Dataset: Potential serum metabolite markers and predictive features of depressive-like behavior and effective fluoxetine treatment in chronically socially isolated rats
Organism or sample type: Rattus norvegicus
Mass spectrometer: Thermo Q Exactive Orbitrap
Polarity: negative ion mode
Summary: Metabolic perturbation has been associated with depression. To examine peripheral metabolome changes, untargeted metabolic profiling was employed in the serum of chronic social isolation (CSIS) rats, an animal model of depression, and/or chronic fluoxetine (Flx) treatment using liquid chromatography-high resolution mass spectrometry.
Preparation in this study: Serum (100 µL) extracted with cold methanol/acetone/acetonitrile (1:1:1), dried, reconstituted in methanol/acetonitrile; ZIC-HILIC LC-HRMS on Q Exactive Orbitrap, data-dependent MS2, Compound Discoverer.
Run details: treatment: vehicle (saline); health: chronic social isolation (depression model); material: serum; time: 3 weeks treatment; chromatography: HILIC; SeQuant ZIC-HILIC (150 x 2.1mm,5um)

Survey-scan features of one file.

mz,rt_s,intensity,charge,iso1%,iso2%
162.0406,180,3.6e4,-,-,-
127.9969,180,3.5e4,-,-,-
164.8919,180,2.6e4,-,-,-
216.0515,180,2.1e4,-,-,-
291.0001,180,1.8e4,-,-,-
164.0519,183,2.8e5,-,-,-
363.1661,183,1.6e5,-,-,-
218.9973,183,1.6e5,-,-,-
89.0467,183,1.2e5,-,-,-
136.9925,183,1.1e5,-,-,-
191.0391,183,9.1e4,-,-,-
194.0134,183,7.9e4,-,-,-
373.1505,183,7.9e4,-,-,-
282.9465,183,6.2e4,-,-,-
237.0441,183,5.4e4,-,-,-
233.0839,183,4.8e4,-,-,-
487.2372,183,4.8e4,-,-,-
213.0135,183,4.0e4,-,-,-
133.0468,183,3.5e4,-,-,-
268.9630,183,3.1e4,-,-,-
101.9348,183,2.8e4,-,-,-
82.0303,183,2.7e4,-,-,-
235.0824,183,2.4e4,-,-,-
120.0400,186,3.8e5,-,-,-
414.0959,186,1.8e5,-,-,-
486.0168,186,1.7e5,-,-,-
197.0132,186,1.4e5,-,-,-
240.0339,186,1.2e5,-,-,-
275.0229,186,1.1e5,-,-,-
561.0676,186,1.0e5,-,-,-
201.0887,186,6.8e4,-,-,-
416.0926,186,5.4e4,-,-,-
230.0133,186,5.1e4,-,-,-
335.1709,186,4.6e4,-,-,-
270.0594,186,4.4e4,-,-,-
228.9847,186,4.3e4,-,-,-
233.1548,186,1.9e4,-,-,-
100.9346,190,2.4e5,-,-,-
247.0630,190,1.9e5,-,-,-
216.0565,190,1.9e5,-,-,-
239.0775,190,1.6e5,-,-,-
89.0021,190,1.4e5,-,-,-
173.0099,190,1.4e5,-,-,-
110.9593,190,1.1e5,-,-,-
248.0775,190,9.8e4,-,-,-
155.0128,190,6.7e4,-,-,-
228.0341,190,6.2e4,-,-,-
246.0667,190,5.0e4,-,-,-
431.2109,190,4.5e4,-,-,-
218.9604,190,2.1e4,-,-,-
180.9822,190,1.9e4,-,-,-
491.0322,193,5.0e5,1,22,8
513.0140,193,2.2e5,-,-,-
324.9692,193,2.1e5,-,-,-
508.0584,193,1.7e5,1,19,-
133.9929,193,1.6e5,-,-,-
165.0565,193,1.3e5,-,-,-
266.9943,193,1.3e5,-,-,-
115.9220,193,1.1e5,-,-,-
121.0672,193,1.1e5,-,-,-
135.0311,193,5.1e4,-,-,-
61.2542,193,4.4e4,-,-,-
385.9404,193,3.2e4,-,-,-
595.3860,193,1.8e4,-,-,-
110.0261,193,1.1e4,-,-,-
206.0463,196,4.9e5,1,10,-
489.0165,196,3.4e5,1,22,-
112.9729,196,8.2e4,-,-,-
322.9535,196,6.1e4,-,-,-
154.0156,196,4.6e4,-,-,-
160.8431,196,3.2e4,-,-,-
510.9977,199,7.5e4,-,-,-
426.1406,199,1.7e4,-,-,-
182.0315,202,5.5e4,-,-,-
290.1066,202,2.9e4,-,-,-
119.0513,206,3.3e5,-,-,-
71.0139,209,5.6e5,-,-,-
496.2733,209,5.5e5,1,36,-
103.0047,209,5.5e5,-,-,-
75.0089,209,5.5e5,-,-,-
253.0353,209,5.5e5,-,-,-
257.0778,209,4.7e5,-,-,-
160.0625,209,3.7e5,-,-,-
134.0503,209,3.1e5,-,-,-
164.0519,209,3.0e5,-,-,-
79.9563,209,2.8e5,-,-,-
323.0595,209,2.7e5,-,-,-
258.0612,209,2.6e5,-,-,-
164.0363,209,2.5e5,-,-,-
178.0516,209,2.5e5,-,-,-
403.1969,209,2.3e5,-,-,-
133.0155,209,2.1e5,-,-,-
323.1165,209,2.1e5,-,-,-
343.1394,209,2.1e5,-,-,-
131.0359,209,2.0e5,-,-,-
205.0359,209,1.9e5,-,-,-
177.0776,209,1.5e5,-,-,-
311.1687,209,1.5e5,-,-,-
113.0258,209,1.5e5,-,-,-
135.0308,209,1.3e5,-,-,-
159.0673,209,1.3e5,-,-,-
144.9245,209,1.2e5,-,-,-
193.0360,209,1.2e5,-,-,-
173.0826,209,1.1e5,-,-,-
179.0358,209,1.1e5,-,-,-
173.0463,209,1.0e5,-,-,-
142.0520,209,1.0e5,-,-,-
96.0100,209,9.5e4,-,-,-
373.1502,209,8.6e4,-,-,-
293.1766,209,7.3e4,-,-,-
105.0204,209,7.2e4,-,-,-
225.0616,209,6.3e4,-,-,-
159.0308,209,6.0e4,-,-,-
114.0209,209,5.6e4,-,-,-
144.0464,209,4.9e4,-,-,-
325.0927,212,4.9e5,-,-,-
341.1241,212,4.9e5,-,-,-
361.0532,212,4.6e5,-,-,-
122.9771,212,4.5e5,-,-,-
92.0351,212,4.4e5,-,-,-
117.0571,212,4.1e5,-,-,-
345.1550,212,3.9e5,-,-,-
284.9686,212,3.6e5,-,-,-
101.0254,212,3.5e5,-,-,-
216.9614,212,3.5e5,-,-,-
116.9299,212,3.0e5,-,-,-
230.9974,212,2.9e5,-,-,-
89.0027,212,2.7e5,-,-,-
171.9837,212,2.6e5,-,-,-
199.0733,212,2.5e5,-,-,-
165.0236,212,2.5e5,-,-,-
108.0229,212,2.5e5,-,-,-
265.1474,212,2.3e5,-,-,-
72.9932,212,2.1e5,-,-,-
267.0723,212,2.0e5,-,-,-
83.0254,212,2.0e5,-,-,-
325.1841,212,1.9e5,-,-,-
89.0481,212,1.8e5,-,-,-
89.0195,212,1.7e5,-,-,-
203.0569,212,1.5e5,-,-,-
425.1817,212,1.5e5,-,-,-
92.0264,212,1.3e5,-,-,-
119.0016,212,1.3e5,-,-,-
163.0621,212,1.2e5,-,-,-
688.9361,212,1.2e5,-,-,-
174.0780,212,1.1e5,-,-,-
446.1229,212,9.6e4,-,-,-
172.9869,212,8.9e4,-,-,-
175.0621,212,8.9e4,-,-,-
339.1994,212,8.7e4,-,-,-
198.0234,212,8.7e4,-,-,-
231.9324,212,8.5e4,-,-,-
209.0676,212,8.5e4,-,-,-
201.0231,212,8.5e4,-,-,-
158.0831,212,5.7e4,-,-,-
99.0097,215,4.5e5,-,-,-
73.0296,215,4.4e5,-,-,-
79.9566,215,4.0e5,-,-,-
119.0319,215,3.4e5,-,-,-
162.0571,215,2.2e5,-,-,-
120.9025,215,1.5e5,-,-,-
195.0671,215,1.4e5,-,-,-
222.0935,215,1.4e5,-,-,-
79.9549,215,1.3e5,-,-,-
79.9577,215,1.1e5,-,-,-
130.0522,215,1.0e5,-,-,-
171.9780,215,8.8e4,-,-,-
151.0410,215,8.4e4,-,-,-
221.0119,215,8.2e4,-,-,-
130.9311,215,7.4e4,-,-,-
157.0149,215,7.3e4,-,-,-
116.9085,218,3.4e5,-,-,-
230.0225,218,3.3e5,-,-,-
218.9968,218,1.0e5,-,-,-
155.8753,218,9.0e4,-,-,-
287.0578,222,5.3e5,-,-,-
91.0043,222,4.2e5,-,-,-
134.8959,222,2.8e5,-,-,-
203.0025,222,1.1e5,-,-,-
188.9505,222,8.8e4,-,-,-
136.8928,222,8.6e4,-,-,-
160.8978,222,7.9e4,-,-,-
243.9678,222,6.8e4,-,-,-
518.9271,222,4.5e4,-,-,-
160.9924,225,1.4e5,-,-,-
289.0023,225,1.2e5,-,-,-
182.0315,225,7.7e4,-,-,-
89.0069,225,2.4e4,-,-,-
185.0230,228,3.9e5,-,-,-
239.0775,228,1.7e5,-,-,-
230.0130,228,1.5e5,-,-,-
187.0201,228,1.0e5,-,-,-
181.0185,228,1.0e5,-,-,-
74.0249,228,8.4e4,-,-,-
301.9587,228,6.8e4,-,-,-
98.0257,228,4.9e4,-,-,-
306.1016,228,2.9e4,-,-,-
252.0363,228,2.8e4,-,-,-
196.0547,228,2.6e4,-,-,-
199.8058,228,2.5e4,-,-,-
857.5197,228,1.8e4,-,-,-
349.1507,228,1.6e4,-,-,-
209.0421,231,4.6e5,-,-,-
212.0417,231,1.6e5,-,-,-
116.0366,231,1.5e5,-,-,-
257.0781,231,1.2e5,-,-,-
144.0677,231,7.4e4,-,-,-
89.0356,231,6.7e4,-,-,-
233.0128,231,5.3e4,-,-,-
190.0188,231,4.3e4,-,-,-
357.0825,231,3.1e4,-,-,-
308.1173,231,2.3e4,-,-,-
886.5542,231,2.2e4,-,-,-
129.9769,231,1.3e4,-,-,-
132.0761,231,8.9e3,-,-,-
203.9977,235,4.9e5,1,6,5
129.0571,235,4.9e5,-,-,-
298.9413,235,3.4e5,1,9,95
194.0498,235,3.3e5,-,-,-
244.0634,235,2.2e5,-,-,-
131.0474,235,2.2e5,-,-,-
302.9355,235,1.1e5,-,-,-
274.0739,235,7.0e4,-,-,-
243.0670,235,4.9e4,-,-,-
150.0362,235,4.5e4,-,-,-
214.8807,235,4.3e4,-,-,-
251.0523,235,3.6e4,-,-,-
307.1396,235,2.5e4,-,-,-
445.1932,235,2.4e4,-,-,-
167.0238,235,2.1e4,-,-,-
370.1348,235,1.9e4,-,-,-
223.0092,235,1.8e4,-,-,-
292.0858,235,1.8e4,-,-,-
360.0574,235,1.6e4,-,-,-
293.1241,235,1.5e4,-,-,-
89.0096,235,1.5e4,-,-,-
211.0290,235,1.2e4,-,-,-
191.9946,235,9.4e3,-,-,-
279.0266,235,9.1e3,-,-,-
146.9671,238,5.2e5,-,-,-
194.0425,238,5.0e5,-,-,-
239.9975,238,4.4e5,1,9,5
265.0676,238,4.0e5,-,-,-
186.0463,238,3.8e5,1,9,30
216.0565,238,3.8e5,1,4,33
246.0667,238,2.8e5,1,9,34
277.0734,238,2.0e5,1,9,-
347.0847,238,1.6e5,-,-,-
245.0474,238,1.1e5,-,-,-
202.0728,238,1.0e5,-,-,-
160.0414,238,8.6e4,-,-,-
89.0033,238,8.5e4,-,-,-
248.0774,238,6.2e4,-,-,-
307.0842,238,5.9e4,-,-,-
284.0888,238,5.8e4,-,-,-
276.0771,238,5.6e4,-,-,-
408.1510,238,5.5e4,-,-,-
85.0299,238,5.3e4,-,-,-
248.9217,238,4.7e4,-,-,-
305.0684,238,4.7e4,-,-,-
275.0578,238,3.8e4,-,-,-
210.0262,238,3.7e4,-,-,-
204.0882,238,3.4e4,-,-,-
396.9587,238,3.4e4,-,-,-
231.0683,238,3.4e4,-,-,-
398.9557,238,3.3e4,-,-,-
244.0511,238,3.0e4,-,-,-
372.1775,238,3.0e4,-,-,-
162.9410,238,2.9e4,-,-,-
124.9852,238,2.6e4,-,-,-
637.3957,238,2.2e4,-,-,-
297.0614,238,2.1e4,-,-,-
378.0321,238,1.9e4,-,-,-
259.0632,238,1.6e4,-,-,-
385.9162,238,1.6e4,-,-,-
226.0573,238,1.4e4,-,-,-
101.9348,238,1.4e4,-,-,-
240.9025,238,1.4e4,-,-,-
251.0037,238,1.3e4,-,-,-
233.0840,241,1.3e5,-,-,-
62.9853,241,8.5e4,-,-,-
137.0368,241,6.8e4,-,-,-
286.1407,241,5.0e4,-,-,-
157.0152,241,4.0e4,-,-,-
295.0822,241,4.0e4,-,-,-
243.8992,241,3.7e4,-,-,-
232.0878,241,3.2e4,-,-,-
161.9146,241,3.2e4,-,-,-
263.0939,241,3.0e4,-,-,-
358.0777,241,2.4e4,-,-,-
291.0892,241,2.4e4,-,-,-
302.0145,241,2.1e4,-,-,-
196.0460,241,1.9e4,-,-,-
395.9624,241,1.2e4,-,-,-
333.0635,241,9.4e3,-,-,-
170.9630,241,9.3e3,-,-,-
304.0741,241,8.9e3,-,-,-
241.8992,244,1.5e5,-,-,-
275.0164,244,7.2e4,-,-,-
583.2669,244,6.8e4,1,40,-
277.0558,244,5.4e4,-,-,-
181.9960,244,4.9e4,-,-,-
242.0342,244,3.9e4,-,-,-
260.0022,244,2.8e4,-,-,-
255.0181,248,1.0e5,-,-,-
346.0778,248,8.0e4,-,-,-
89.0469,248,7.7e4,-,-,-
225.0442,248,7.2e4,-,-,-
250.0754,248,3.2e4,-,-,-
419.2569,248,1.8e4,-,-,-
110.0010,248,1.7e4,-,-,-
126.0208,248,1.6e4,-,-,-
222.9921,248,1.5e4,-,-,-
92.0076,248,1.3e4,-,-,-
341.0809,248,1.3e4,-,-,-
231.0875,248,8.4e3,-,-,-
283.0822,251,4.2e5,1,16,-
92.0351,251,1.7e5,-,-,-
220.0466,251,9.8e4,1,13,-
241.9768,251,5.1e4,-,-,-
347.0376,251,3.4e4,-,-,-
261.0786,251,3.3e4,-,-,-
498.3197,251,3.3e4,-,-,-
161.0273,251,2.3e4,-,-,-
89.0378,251,1.9e4,-,-,-
272.0459,251,1.6e4,-,-,-
375.0869,251,1.6e4,-,-,-
596.3074,251,1.5e4,-,-,-
195.0338,251,1.4e4,-,-,-
476.9701,251,1.4e4,-,-,-
189.0463,251,1.4e4,-,-,-
309.1741,251,1.1e4,-,-,-
185.0229,254,1.4e5,-,-,-
115.0221,254,8.5e4,-,-,-
133.0518,254,7.3e4,-,-,-
187.0200,254,4.9e4,-,-,-
758.2893,254,4.0e4,1,52,-
172.0625,254,2.7e4,-,-,-
144.9609,254,1.2e4,-,-,-
194.0461,254,1.1e4,-,-,-
119.9482,254,1.0e4,-,-,-
154.0157,254,9.6e3,-,-,-
179.0358,258,1.6e5,1,7,-
135.0464,258,1.3e5,-,-,-
105.0204,258,9.8e4,-,-,-
273.0422,258,5.4e4,-,-,-
151.0080,258,2.7e4,-,-,-
391.2258,258,2.6e4,-,-,-
498.2514,258,2.4e4,-,-,-
556.2479,258,2.4e4,-,-,-
609.3644,258,2.3e4,-,-,-
461.0964,258,2.1e4,-,-,-
566.2766,258,1.6e4,-,-,-
474.9727,258,1.5e4,-,-,-
598.2161,258,9.9e3,-,-,-
512.2685,261,2.1e5,1,33,-
398.1010,261,1.1e5,-,-,-
89.0473,261,8.3e4,-,-,-
303.0721,261,5.8e4,-,-,-
507.2229,261,5.6e4,1,38,-
314.0814,261,4.2e4,-,-,-
716.2782,261,3.6e4,1,57,-
142.0519,261,2.2e4,-,-,-
175.0329,261,2.1e4,-,-,-
195.0604,261,2.0e4,-,-,-
173.9874,261,1.8e4,-,-,-
674.3219,261,1.6e4,-,-,-
145.0154,261,1.2e4,-,-,-
158.0469,261,9.2e3,-,-,-
145.0782,264,2.8e5,1,9,-
251.0861,264,1.2e5,-,-,-
140.0113,264,7.6e4,-,-,-
155.0031,264,7.3e4,-,-,-
218.9973,264,3.9e4,-,-,-
400.0981,264,3.2e4,-,-,-
183.0166,264,3.1e4,-,-,-
341.1173,264,2.4e4,-,-,-
82.0303,264,1.2e4,-,-,-
711.3004,267,2.8e5,1,36,12
227.9977,267,2.3e5,1,6,-
390.0677,267,1.3e5,1,15,-
157.0152,267,1.2e5,-,-,-
335.1348,267,7.9e4,-,-,-
297.1191,267,5.2e4,-,-,-
503.1042,267,5.1e4,-,-,-
377.1452,267,3.7e4,-,-,-
405.2128,267,3.7e4,-,-,-
296.9794,267,2.9e4,-,-,-
166.0518,267,2.4e4,-,-,-
69.0346,267,1.4e4,-,-,-
278.9984,267,1.4e4,-,-,-
91.0043,271,3.3e5,-,-,-
132.0463,271,1.3e5,-,-,-
176.0572,271,8.3e4,-,-,-
677.1057,271,8.3e4,-,-,-
351.0569,271,8.2e4,-,-,-
303.0179,271,7.2e4,-,-,-
233.0477,271,6.5e4,-,-,-
363.0490,271,4.8e4,-,-,-
151.0411,271,3.9e4,-,-,-
